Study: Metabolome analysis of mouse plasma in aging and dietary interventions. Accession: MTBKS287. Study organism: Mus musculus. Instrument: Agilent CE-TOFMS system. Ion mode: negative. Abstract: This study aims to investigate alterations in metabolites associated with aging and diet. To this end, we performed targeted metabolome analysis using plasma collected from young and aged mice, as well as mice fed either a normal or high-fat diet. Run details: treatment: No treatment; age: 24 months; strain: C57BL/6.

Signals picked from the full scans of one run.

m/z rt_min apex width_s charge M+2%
144.996 14.12 2.0e3 26 - -
60.718 14.13 3.2e3 6 - -
120.792 14.13 2.8e3 5 - -
59.599 14.14 1.6e4 9 - -
120.882 14.15 2.7e3 7 - -
92.162 14.16 6.1e3 3 - -
58.807 14.17 4.1e3 7 - -
60.600 14.17 3.5e3 6 - -
118.927 14.17 1.9e3 7 - -
120.173 14.20 7.4e3 5 - -
118.148 14.20 2.0e3 7 - -
123.993 14.20 1.7e3 11 - -
118.850 14.20 1.5e3 5 - -
59.923 14.24 8.0e3 12 - -
58.678 14.24 3.9e3 5 - -
92.268 14.25 3.8e3 4 - -
60.528 14.25 3.6e3 5 - -
121.137 14.26 2.7e3 5 - -
62.028 14.26 2.4e3 5 - -
91.035 14.26 2.2e3 7 - -
92.549 14.26 2.0e3 5 - -
94.991 14.26 1.9e3 77 - -
120.275 14.27 5.3e3 5 - -
121.509 14.27 1.7e3 7 - -
118.628 14.27 1.7e3 8 - -
61.473 14.29 1.9e3 4 - -
119.516 14.30 1.7e4 7 - -
120.485 14.30 3.7e3 4 - -
61.491 14.30 1.7e3 9 - -
121.547 14.31 1.7e3 11 - -
120.626 14.32 3.4e3 6 - -
124.035 14.32 2.0e3 19 - -
61.090 14.33 3.1e3 9 - -
59.761 14.34 1.1e4 5 - -
118.812 14.34 1.6e3 8 - -
94.015 14.35 4.7e3 19 - -
121.143 14.35 2.6e3 5 - -
118.110 14.35 2.1e3 11 - -
144.996 14.35 2.0e3 15 - -
119.771 14.37 9.3e3 8 - -
120.479 14.37 3.8e3 5 - -
61.765 14.37 1.6e3 7 - -
119.650 14.39 1.2e4 5 - -
60.184 14.39 6.7e3 16 - -
120.243 14.39 5.6e3 9 - -
118.135 14.39 1.9e3 5 - -
60.781 14.40 2.8e3 5 - -
121.253 14.40 2.2e3 9 - -
682.021 14.40 1.5e3 9 - -
122.041 14.41 2.6e3 5 - -
60.954 14.41 2.5e3 7 - -
60.917 14.41 2.5e3 5 - -
120.600 14.42 3.5e3 4 - -
60.872 14.42 2.7e3 12 - -
59.657 14.43 1.4e4 6 - -
92.133 14.43 1.1e4 12 - -
60.582 14.43 3.6e3 6 - -
118.009 14.43 1.8e3 8 - -
58.972 14.44 4.3e3 5 - -
58.647 14.44 4.0e3 5 - -
194.984 14.44 2.3e3 11 - -
121.278 14.44 2.1e3 8 - -
106.021 14.44 1.8e3 13 - -
118.059 14.45 2.0e3 6 - -
61.692 14.45 1.5e3 8 - -
59.982 14.46 1.7e4 17 - -
92.526 14.46 2.0e3 5 - -
123.990 14.46 1.9e3 21 - -
61.445 14.46 1.8e3 7 - -
60.808 14.47 2.9e3 7 - -
118.800 14.47 1.6e3 7 - -
120.281 14.49 5.5e3 5 - -
120.370 14.49 4.5e3 3 - -
120.409 14.49 4.4e3 7 - -
58.847 14.49 4.2e3 7 - -
62.028 14.49 2.5e3 6 - -
60.383 14.50 4.6e3 9 - -
115.038 14.50 2.2e3 13 - -
121.560 14.50 1.7e3 3 - -
121.432 14.51 1.8e3 4 - -
194.988 14.52 1.9e3 7 - -
60.482 14.53 4.1e3 5 - -
92.314 14.54 3.4e3 14 - -
60.700 14.54 3.1e3 6 - -
92.492 14.54 2.2e3 4 - -
144.991 14.54 2.1e3 9 - -
118.552 14.55 1.9e3 7 - -
137.048 14.56 2.1e3 19 - -
121.464 14.56 1.8e3 7 - -
92.604 14.56 1.7e3 6 - -
73.030 14.57 1.5e3 112 - -
60.148 14.59 7.4e3 7 - -
92.133 14.60 1.1e4 9 - -
60.184 14.60 6.8e3 13 - -
92.191 14.60 4.7e3 9 - -
58.910 14.60 4.2e3 5 - -
92.291 14.60 3.7e3 6 - -
61.090 14.60 3.2e3 5 - -
118.742 14.60 1.7e3 5 - -
60.682 14.61 3.3e3 5 - -
